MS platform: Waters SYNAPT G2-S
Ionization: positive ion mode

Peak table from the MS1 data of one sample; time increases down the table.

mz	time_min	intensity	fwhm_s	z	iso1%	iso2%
115.414	13.34	5.2e2	16	-	-	-
115.418	13.34	5.0e2	25	-	-	-
115.937	13.34	4.9e2	22	-	-	-
115.816	13.35	1.1e3	6	-	-	-
115.795	13.35	9.4e2	7	-	-	-
115.705	13.35	8.4e2	21	-	-	-
115.656	13.35	6.7e2	5	-	-	-
114.017	13.35	6.0e2	17	-	-	-
115.873	13.35	5.0e2	10	-	-	-
114.182	13.37	5.3e2	7	-	-	-
115.848	13.37	4.8e2	17	-	-	-
180.484	13.37	4.2e2	24	-	-	-
100.075	13.39	1.3e3	38	-	-	-
115.717	13.39	6.3e2	18	-	-	-
115.701	13.39	5.4e2	15	-	-	-
115.772	13.39	5.1e2	16	-	-	-
182.153	13.39	4.3e2	12	-	-	-
182.190	13.39	4.2e2	12	-	-	-
180.494	13.39	4.1e2	13	-	-	-
115.830	13.41	5.2e2	22	-	-	-
115.691	13.41	4.7e2	17	-	-	-
115.881	13.41	4.2e2	18	-	-	-
180.356	13.41	4.1e2	13	-	-	-
115.331	13.42	5.8e2	18	-	-	-
115.385	13.44	5.5e2	19	-	-	-
182.856	13.44	5.0e2	11	-	-	-
115.364	13.44	4.5e2	16	-	-	-
113.994	13.44	4.3e2	13	-	-	-
114.169	13.47	7.3e2	17	-	-	-
115.761	13.47	6.1e2	19	-	-	-
114.033	13.47	5.4e2	8	-	-	-
115.661	13.47	4.5e2	11	-	-	-
115.485	13.47	4.5e2	12	-	-	-
115.867	13.49	6.1e2	33	-	-	-
115.853	13.50	5.2e2	7	-	-	-
114.044	13.50	5.2e2	13	-	-	-
182.750	13.50	5.1e2	11	-	-	-
114.067	13.50	5.0e2	15	-	-	-
115.766	13.50	4.9e2	16	-	-	-
115.740	13.52	7.7e2	33	-	-	-
115.782	13.52	7.2e2	33	-	-	-
115.834	13.52	6.9e2	9	-	-	-
114.183	13.52	5.5e2	10	-	-	-
114.156	13.52	4.3e2	14	-	-	-
114.142	13.54	6.6e2	15	-	-	-
115.840	13.55	6.1e2	24	-	-	-
114.219	13.55	4.7e2	8	-	-	-
182.783	13.55	4.1e2	7	-	-	-
114.134	13.57	7.6e2	12	-	-	-
114.089	13.57	7.4e2	9	-	-	-
115.749	13.57	6.3e2	18	-	-	-
115.430	13.57	4.1e2	18	-	-	-
115.695	13.59	7.0e2	16	-	-	-
115.729	13.59	5.9e2	35	-	-	-
115.651	13.61	4.7e2	8	-	-	-
115.774	13.62	5.4e2	6	-	-	-
115.747	13.66	5.4e2	11	-	-	-
115.491	13.66	4.4e2	14	-	-	-
115.847	13.66	4.3e2	11	-	-	-
115.799	13.67	6.7e2	4	-	-	-
115.834	13.71	4.3e2	7	-	-	-
385.147	13.74	4.6e2	11	-	-	-
315.083	13.75	9.7e2	21	-	-	-
313.139	13.75	5.1e2	16	-	-	-
299.110	13.79	1.0e3	47	-	-	-
236.149	13.79	1.0e3	20	-	-	-
283.128	13.82	7.0e2	14	-	-	-
401.120	13.82	5.3e2	23	-	-	-
226.107	13.84	2.2e3	33	1	17	-
306.306	13.84	4.5e2	13	-	-	-
255.132	13.84	4.2e2	10	-	-	-
124.087	13.87	4.5e2	28	-	-	-
254.102	13.89	1.5e3	21	-	-	-
212.237	13.89	4.8e2	15	-	-	-
760.220	13.91	1.3e3	17	1	24	-
299.149	13.91	1.2e3	16	1	12	-
685.209	13.91	5.3e2	8	-	-	-
759.220	13.93	1.6e3	16	-	-	-
760.208	13.94	8.5e2	11	-	-	-
126.055	13.94	7.0e2	24	-	-	-
306.306	13.96	5.6e2	8	-	-	-
761.215	13.98	6.9e2	9	-	-	-
285.335	14.01	4.0e2	35	-	-	-
515.537	14.07	7.3e2	21	1	25	-
610.189	14.16	4.4e2	15	-	-	-
685.212	14.31	4.5e2	14	-	-	-
208.169	14.33	4.0e2	9	-	-	-
759.230	14.36	5.1e2	8	-	-	-
833.240	14.61	8.7e2	45	-	-	-
761.223	14.63	6.3e2	10	-	-	-
832.226	14.63	4.7e2	6	-	-	-
550.627	14.65	1.6e3	37	-	-	-
687.204	14.66	4.5e2	21	-	-	-
832.239	14.71	8.0e2	27	-	-	-
834.246	14.71	5.2e2	18	-	-	-
100.076	14.71	4.0e2	7	-	-	-
551.631	14.75	8.6e2	28	-	-	-
515.543	14.95	4.6e2	9	-	-	-
832.244	14.97	7.1e2	11	-	-	-
362.367	14.98	5.0e2	19	-	-	-
169.134	15.00	4.6e2	22	-	-	-
685.202	15.10	1.4e3	110	-	-	-
176.875	15.10	5.2e2	16	-	-	-
611.183	15.17	8.1e2	80	-	-	-
100.076	15.17	4.3e2	32	-	-	-
687.204	15.18	5.0e2	5	-	-	-
550.624	15.22	9.1e2	17	1	41	-
761.226	15.25	4.2e2	7	-	-	-
761.217	15.27	5.1e2	25	1	54	-
487.505	15.32	4.3e2	44	-	-	-
686.199	15.35	1.1e3	119	-	-	-
832.239	15.38	1.0e3	62	-	-	-
459.474	15.40	5.8e2	12	-	-	-
612.180	15.42	7.8e2	9	-	-	-
515.536	15.42	7.0e2	31	-	-	-
550.633	15.42	5.9e2	5	-	-	-
212.237	15.42	4.5e2	32	-	-	-
751.230	15.45	5.4e2	18	1	29	-
536.163	15.45	4.3e2	32	-	-	-
833.239	15.47	7.8e2	59	-	-	-
687.193	15.47	5.7e2	12	1	32	-
687.203	15.52	5.1e2	9	-	-	-
306.306	15.52	4.4e2	8	-	-	-
761.209	15.57	4.0e2	4	-	-	-
486.506	15.65	5.5e2	9	-	-	-
686.204	15.70	8.6e2	10	-	-	-
212.238	15.77	4.5e2	14	-	-	-
693.177	15.79	4.3e2	35	-	-	-
834.234	15.82	4.5e2	8	-	-	-
160.901	15.84	4.1e2	6	-	-	-
758.220	15.94	1.5e3	22	-	-	-
610.182	15.97	1.3e3	116	-	-	-
182.190	15.97	5.5e2	84	-	-	-
759.207	16.02	4.2e2	9	-	-	-
306.306	16.04	4.4e2	26	-	-	-
285.334	16.06	8.6e2	87	-	-	-
687.200	16.06	5.3e2	15	-	-	-
751.231	16.21	5.5e2	38	-	-	-
834.235	16.22	4.4e2	16	1	59	-
279.093	16.24	9.3e2	96	-	-	-
124.087	16.24	6.1e2	27	-	-	-
212.237	16.24	4.4e2	31	-	-	-
686.206	16.26	6.9e2	12	-	-	-
761.218	16.26	4.2e2	36	1	35	-
487.506	16.33	4.5e2	17	-	-	-
832.238	16.36	7.6e2	37	1	57	-
176.875	16.38	6.5e2	52	-	-	-
685.202	16.49	1.1e3	30	-	-	-
758.208	16.54	4.4e2	7	-	-	-
133.063	16.61	4.0e2	15	-	-	-
759.228	16.69	5.2e2	8	-	-	-
111.091	16.71	4.4e2	30	-	-	-
124.087	16.76	6.1e2	10	-	-	-
799.244	16.99	5.6e2	7	-	-	-
834.233	17.05	4.2e2	16	1	46	-
833.244	17.10	4.4e2	14	-	-	-
487.505	17.13	4.8e2	25	-	-	-
375.213	17.30	7.2e2	37	-	-	-
550.627	17.31	4.1e2	26	-	-	-
240.986	17.42	8.4e2	17	-	-	-
758.227	17.43	5.4e2	12	-	-	-
610.184	17.45	7.3e2	12	-	-	-
133.063	17.50	4.4e2	35	-	-	-
515.536	17.51	7.6e2	51	-	-	-
285.336	17.57	5.8e2	9	-	-	-
354.285	17.58	4.0e2	5	-	-	-
278.951	17.60	9.3e2	51	-	-	-
834.237	17.60	4.2e2	20	-	-	-
111.091	17.62	5.0e2	24	-	-	-
306.305	17.64	4.2e2	8	-	-	-
268.299	17.65	5.3e2	14	-	-	-
101.008	17.67	1.0e3	25	-	-	-
487.507	17.67	5.0e2	14	-	-	-
779.151	17.69	4.2e2	26	1	67	-
420.964	17.69	4.1e2	14	-	-	-
266.036	17.77	4.1e2	26	-	-	-
226.010	17.78	9.2e2	68	-	-	-
227.007	17.84	8.1e2	68	-	-	-
262.980	17.84	4.9e2	9	-	-	-
685.192	17.89	4.3e2	8	-	-	-
759.219	17.94	7.0e2	16	-	-	-
833.237	17.96	5.9e2	33	-	-	-
142.035	18.01	2.2e3	136	-	-	-
143.037	18.01	4.6e2	20	-	-	-
126.022	18.05	1.5e3	107	-	-	-
143.030	18.07	2.2e3	108	-	-	-
710.203	18.10	5.8e2	31	-	-	-
125.025	18.16	1.7e3	114	-	-	-
101.008	18.16	9.4e2	58	-	-	-
243.020	18.16	5.2e2	32	-	-	-
247.002	18.16	4.5e2	38	-	-	-
266.035	18.17	4.4e2	8	-	-	-
285.337	18.24	4.5e2	7	1	24	-
307.012	18.30	7.5e2	59	-	-	-
262.977	18.30	4.6e2	5	-	-	-
145.027	18.32	4.1e2	23	-	-	-
144.032	18.34	7.7e2	86	-	-	-
751.236	18.36	4.6e2	9	-	-	-
262.980	18.37	5.1e2	18	-	-	-
285.042	18.39	9.6e2	50	-	-	-
685.206	18.42	6.9e2	8	-	-	-
710.194	18.42	4.2e2	12	-	-	-
610.182	18.46	5.0e2	86	-	-	-
278.951	18.49	4.1e2	11	-	-	-
159.007	18.51	5.0e2	26	-	-	-
611.183	18.57	4.2e2	10	-	-	-
322.989	18.59	9.2e2	47	1	23	-
833.239	18.69	6.0e2	14	-	-	-
285.338	18.69	4.2e2	4	-	-	-
760.210	18.73	4.1e2	11	-	-	-
104.992	18.74	5.8e2	20	-	-	-
182.190	18.74	4.0e2	27	-	-	-
710.210	18.80	4.5e2	14	-	-	-
268.302	18.80	4.0e2	9	-	-	-
834.237	18.84	5.0e2	40	-	-	-
262.979	18.88	4.2e2	27	-	-	-
487.504	18.91	4.2e2	35	1	37	-
758.225	18.93	6.8e2	8	-	-	-
171.149	19.01	5.0e2	25	-	-	-
262.979	19.11	5.8e2	13	-	-	-
693.179	19.11	4.5e2	13	-	-	-
285.332	19.14	6.8e2	20	-	-	-
550.625	19.21	4.4e2	5	-	-	-
610.187	19.32	5.0e2	5	-	-	-
262.979	19.38	5.5e2	16	-	-	-
751.221	19.43	4.5e2	13	-	-	-
550.627	19.45	5.7e2	18	-	-	-
834.238	19.48	4.9e2	37	-	-	-
242.984	19.55	5.6e2	23	-	-	-
833.239	19.73	4.7e2	17	-	-	-
487.505	19.87	5.4e2	18	-	-	-
751.221	19.87	5.0e2	5	-	-	-
101.008	19.89	7.3e2	58	-	-	-
285.043	19.92	4.4e2	10	-	-	-
832.235	19.98	8.3e2	15	-	-	-
459.477	20.00	6.7e2	6	-	-	-
686.193	20.00	4.4e2	7	-	-	-
124.087	20.02	5.7e2	19	-	-	-
759.226	20.02	4.6e2	10	-	-	-
362.368	20.07	7.7e2	15	-	-	-
133.063	20.07	4.1e2	62	-	-	-
685.208	20.18	7.0e2	9	-	-	-
230.139	20.20	4.2e2	10	-	-	-
124.087	20.22	7.9e2	113	-	-	-
182.190	20.22	5.3e2	46	-	-	-
256.964	20.24	2.2e3	110	-	-	-
515.536	20.25	8.5e2	54	1	24	-
833.239	20.25	6.2e2	43	-	-	-
686.198	20.34	7.2e2	24	-	-	-
459.476	20.34	6.6e2	10	-	-	-
158.013	20.34	5.5e2	22	-	-	-
338.967	20.34	4.8e2	20	-	-	-
388.392	20.36	4.2e2	10	-	-	-
760.207	20.47	4.0e2	6	-	-	-
832.245	20.56	6.2e2	9	-	-	-
710.203	20.57	8.1e2	70	-	-	-
711.208	20.62	4.7e2	9	-	-	-
799.249	20.62	4.2e2	13	-	-	-
159.007	20.68	7.9e2	113	-	-	-
759.220	20.72	1.0e3	143	1	42	-
268.299	20.72	5.5e2	16	-	-	-
832.238	20.74	6.8e2	56	-	-	-
362.373	20.88	5.3e2	7	-	-	-
487.504	21.01	5.3e2	15	-	-	-
833.233	21.02	4.2e2	15	-	-	-
800.247	21.08	4.2e2	37	-	-	-
687.195	21.31	4.1e2	11	-	-	-
832.238	21.46	7.9e2	34	-	-	-
710.208	21.50	7.3e2	10	-	-	-
354.284	21.53	5.2e2	11	-	-	-
338.967	21.70	4.3e2	28	-	-	-
834.245	21.77	4.3e2	9	-	-	-
761.216	21.77	4.1e2	8	-	-	-
752.234	21.81	5.2e2	24	1	30	-
760.223	21.83	6.9e2	18	-	-	-
833.247	21.83	4.7e2	5	-	-	-
217.104	21.83	4.1e2	9	-	-	-
799.244	21.83	4.1e2	12	-	-	-
710.203	21.86	8.1e2	43	-	-	-
751.231	21.88	9.4e2	32	-	-	-
126.022	21.88	4.8e2	39	-	-	-
133.063	21.93	4.1e2	12	-	-	-
262.981	21.95	4.0e2	18	-	-	-
834.236	21.98	5.9e2	26	-	-	-
111.092	22.02	4.4e2	11	-	-	-
230.140	22.02	4.0e2	49	-	-	-
359.240	22.04	4.3e2	18	-	-	-
685.195	22.10	5.9e2	12	-	-	-
833.245	22.18	4.1e2	10	-	-	-
686.207	22.25	4.1e2	10	-	-	-
832.235	22.29	7.4e2	11	-	-	-
760.222	22.38	8.1e2	19	-	-	-
711.207	22.44	4.5e2	35	-	-	-
487.506	22.47	4.5e2	33	1	26	-
833.247	22.50	5.0e2	8	-	-	-
686.207	22.56	4.4e2	8	-	-	-
459.473	22.64	7.3e2	27	-	-	-
687.200	22.69	4.2e2	43	-	-	-
799.244	22.69	4.1e2	23	-	-	-
833.244	22.91	4.7e2	11	-	-	-
133.064	22.99	5.7e2	14	-	-	-
832.229	23.01	4.0e2	7	-	-	-
758.229	23.04	5.7e2	10	-	-	-
515.529	23.06	4.0e2	9	-	-	-
832.239	23.14	7.7e2	57	-	-	-
268.299	23.16	5.6e2	51	-	-	-
686.202	23.26	6.7e2	11	1	43	-
171.149	23.31	5.0e2	34	-	-	-
354.284	23.33	4.6e2	45	-	-	-
752.234	23.33	4.3e2	6	-	-	-
834.238	23.36	6.6e2	18	-	-	-
832.231	23.43	6.4e2	17	-	-	-
759.226	23.53	7.1e2	4	-	-	-
143.030	23.68	5.9e2	22	-	-	-
752.230	23.80	4.9e2	12	-	-	-
834.245	23.85	4.4e2	17	-	-	-
684.202	23.87	1.5e3	6	-	-	-
799.244	23.88	4.1e2	35	-	-	-
359.240	23.95	4.4e2	27	-	-	-
760.205	23.95	4.2e2	19	1	70	-
752.234	24.03	5.0e2	25	-	-	-
760.228	24.10	4.9e2	15	-	-	-
685.206	24.13	6.4e2	10	-	-	-
761.216	24.13	4.5e2	23	-	-	-
550.626	24.37	5.4e2	18	-	-	-
375.212	24.39	4.5e2	4	-	-	-
217.105	24.39	4.1e2	7	-	-	-
752.231	24.42	4.6e2	9	-	-	-
833.231	24.80	6.2e2	10	-	-	-
